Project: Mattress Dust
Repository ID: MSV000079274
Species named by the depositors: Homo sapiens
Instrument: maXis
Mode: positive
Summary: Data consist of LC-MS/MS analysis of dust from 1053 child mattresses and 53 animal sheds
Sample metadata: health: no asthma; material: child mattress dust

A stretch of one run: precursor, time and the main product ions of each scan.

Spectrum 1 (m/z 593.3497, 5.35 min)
strong (>30%): 593.349
weak (<5%): 592.996

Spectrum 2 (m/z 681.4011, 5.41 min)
strong (>30%): 681.402
weak (<5%): 184.145

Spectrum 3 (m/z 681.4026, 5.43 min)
strong (>30%): 681.402
weak (<5%): 183.131

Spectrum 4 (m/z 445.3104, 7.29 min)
strong (>30%): 445.311
medium (5-30%): 162.112 243.160 279.174 313.165 325.271 331.177
weak (<5%): 183.137

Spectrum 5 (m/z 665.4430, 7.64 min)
strong (>30%): 665.443
weak (<5%): 355.156

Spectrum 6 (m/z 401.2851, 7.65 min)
strong (>30%): 296.293
medium (5-30%): 297.295 401.285
weak (<5%): 187.111 282.249 298.301 399.311

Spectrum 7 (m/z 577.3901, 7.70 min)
strong (>30%): 577.388
weak (<5%): 575.420

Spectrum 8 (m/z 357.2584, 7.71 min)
strong (>30%): 296.292 357.258
medium (5-30%): 297.295
weak (<5%): 239.230 298.302 355.364

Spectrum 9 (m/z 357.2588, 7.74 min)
strong (>30%): 296.291 357.258
medium (5-30%): 297.294 298.297
weak (<5%): 355.280

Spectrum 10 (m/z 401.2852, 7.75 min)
strong (>30%): 296.292 297.295 401.285
weak (<5%): 239.236 298.297 399.179

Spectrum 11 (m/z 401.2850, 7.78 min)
strong (>30%): 296.291 401.285
medium (5-30%): 142.937 297.295 298.301 399.175

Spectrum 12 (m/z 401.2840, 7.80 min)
strong (>30%): 296.291 401.283
medium (5-30%): 142.938 285.169 297.297 298.295 319.219 399.178

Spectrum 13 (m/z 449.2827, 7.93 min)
strong (>30%): 254.246 449.285
medium (5-30%): 199.092 255.248 337.161 365.144 383.158 401.164 419.176 420.180 423.161 437.186
weak (<5%): 127.035 148.973 186.082 384.161 401.664 402.164 403.201 439.194

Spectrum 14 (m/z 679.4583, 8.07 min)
strong (>30%): 679.457

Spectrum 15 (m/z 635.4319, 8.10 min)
strong (>30%): 635.432
weak (<5%): 142.938

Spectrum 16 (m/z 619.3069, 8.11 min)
strong (>30%): 619.307
medium (5-30%): 499.353 617.360
weak (<5%): 617.437

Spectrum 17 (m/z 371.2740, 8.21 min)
strong (>30%): 283.260 310.307 371.274
medium (5-30%): 284.264 311.310
weak (<5%): 313.270 314.275 354.336 355.338

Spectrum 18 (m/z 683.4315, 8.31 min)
strong (>30%): 683.431
weak (<5%): 133.085

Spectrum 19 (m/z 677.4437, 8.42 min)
strong (>30%): 677.443
medium (5-30%): 227.197
weak (<5%): 133.087

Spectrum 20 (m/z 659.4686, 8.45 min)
strong (>30%): 659.469
weak (<5%): 133.085

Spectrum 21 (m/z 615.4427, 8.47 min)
strong (>30%): 615.443
weak (<5%): 133.085 177.109

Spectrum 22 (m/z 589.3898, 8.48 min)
strong (>30%): 589.391
weak (<5%): 228.203 291.227 385.166 587.402

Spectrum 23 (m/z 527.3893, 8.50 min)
strong (>30%): 527.390
weak (<5%): 133.087 228.202

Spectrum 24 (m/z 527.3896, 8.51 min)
strong (>30%): 527.390
medium (5-30%): 184.073
weak (<5%): 124.998 525.371

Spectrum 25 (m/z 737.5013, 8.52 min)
strong (>30%): 737.507

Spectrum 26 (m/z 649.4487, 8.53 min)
strong (>30%): 649.450

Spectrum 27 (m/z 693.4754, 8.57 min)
strong (>30%): 693.475

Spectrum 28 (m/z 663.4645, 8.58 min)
strong (>30%): 663.463
weak (<5%): 184.070 660.461

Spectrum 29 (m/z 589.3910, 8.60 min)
strong (>30%): 589.390
medium (5-30%): 389.212
weak (<5%): 390.212

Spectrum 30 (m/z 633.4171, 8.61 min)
strong (>30%): 633.416
medium (5-30%): 433.238 631.408

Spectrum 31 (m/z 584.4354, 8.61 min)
strong (>30%): 227.197 241.213
medium (5-30%): 133.084 177.109 183.172 228.203 242.217 517.376
weak (<5%): 131.075

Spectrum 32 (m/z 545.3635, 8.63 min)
strong (>30%): 545.364
medium (5-30%): 345.187
weak (<5%): 171.059 303.142 346.188

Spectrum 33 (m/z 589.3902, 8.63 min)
strong (>30%): 589.390
medium (5-30%): 389.214 587.377
weak (<5%): 587.423

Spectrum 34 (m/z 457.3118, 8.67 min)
strong (>30%): 457.311
medium (5-30%): 257.133
weak (<5%): 258.136

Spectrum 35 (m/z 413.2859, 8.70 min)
strong (>30%): 413.284
medium (5-30%): 213.108
weak (<5%): 214.113

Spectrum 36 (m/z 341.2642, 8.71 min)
strong (>30%): 341.264
medium (5-30%): 106.087 283.260
weak (<5%): 326.304

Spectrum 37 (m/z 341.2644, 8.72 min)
strong (>30%): 341.264
medium (5-30%): 106.087 283.259
weak (<5%): 326.305

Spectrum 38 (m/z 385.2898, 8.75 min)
strong (>30%): 385.288
medium (5-30%): 324.324 325.329
weak (<5%): 297.274 383.268

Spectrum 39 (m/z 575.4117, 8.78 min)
strong (>30%): 575.411
weak (<5%): 573.430

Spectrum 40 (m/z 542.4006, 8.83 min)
strong (>30%): 542.400
medium (5-30%): 215.126 283.260

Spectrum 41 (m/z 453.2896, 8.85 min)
strong (>30%): 453.290
medium (5-30%): 133.084

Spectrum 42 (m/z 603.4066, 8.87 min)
strong (>30%): 603.406
medium (5-30%): 403.229
weak (<5%): 241.211 243.225 404.230

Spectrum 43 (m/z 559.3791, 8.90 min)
strong (>30%): 559.379
medium (5-30%): 359.201
weak (<5%): 360.205

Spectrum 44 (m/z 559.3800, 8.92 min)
strong (>30%): 559.380
medium (5-30%): 359.203
weak (<5%): 311.298 360.207

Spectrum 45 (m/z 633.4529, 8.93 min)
strong (>30%): 633.453
medium (5-30%): 308.290
weak (<5%): 133.086 630.451

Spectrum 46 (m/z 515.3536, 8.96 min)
strong (>30%): 515.354
medium (5-30%): 315.175
weak (<5%): 273.126 316.178

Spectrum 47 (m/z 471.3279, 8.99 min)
strong (>30%): 471.328
medium (5-30%): 271.147
weak (<5%): 272.154

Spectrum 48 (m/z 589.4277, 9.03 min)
strong (>30%): 589.425
weak (<5%): 308.291 587.389

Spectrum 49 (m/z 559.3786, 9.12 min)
strong (>30%): 559.380
medium (5-30%): 556.414

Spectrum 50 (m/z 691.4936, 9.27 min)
strong (>30%): 691.491
medium (5-30%): 691.368

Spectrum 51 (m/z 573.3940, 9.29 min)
strong (>30%): 573.393
medium (5-30%): 373.218
weak (<5%): 311.291 315.172 374.220 571.416

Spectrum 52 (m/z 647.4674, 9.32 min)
strong (>30%): 647.468
weak (<5%): 645.422

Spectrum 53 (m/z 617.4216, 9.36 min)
strong (>30%): 617.423
medium (5-30%): 389.209 417.241

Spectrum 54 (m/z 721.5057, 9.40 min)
strong (>30%): 721.507
weak (<5%): 719.481

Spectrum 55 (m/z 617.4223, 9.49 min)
strong (>30%): 617.422
medium (5-30%): 389.210
weak (<5%): 333.187 615.396

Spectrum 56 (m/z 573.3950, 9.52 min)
strong (>30%): 573.396
medium (5-30%): 345.187 570.474
weak (<5%): 215.126 311.289 346.191 571.387

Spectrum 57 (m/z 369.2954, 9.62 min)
strong (>30%): 369.295
medium (5-30%): 106.086 311.291
weak (<5%): 354.332

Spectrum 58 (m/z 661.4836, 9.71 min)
strong (>30%): 661.485
weak (<5%): 661.341

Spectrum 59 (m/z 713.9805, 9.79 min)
strong (>30%): 102.068 111.120 133.085 134.087 144.072 166.087 177.109 221.138 333.184 421.235

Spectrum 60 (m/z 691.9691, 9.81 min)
strong (>30%): 133.085 144.076 166.086 177.110 188.102 210.112 333.185
medium (5-30%): 102.065 155.096 289.162 377.208 419.224
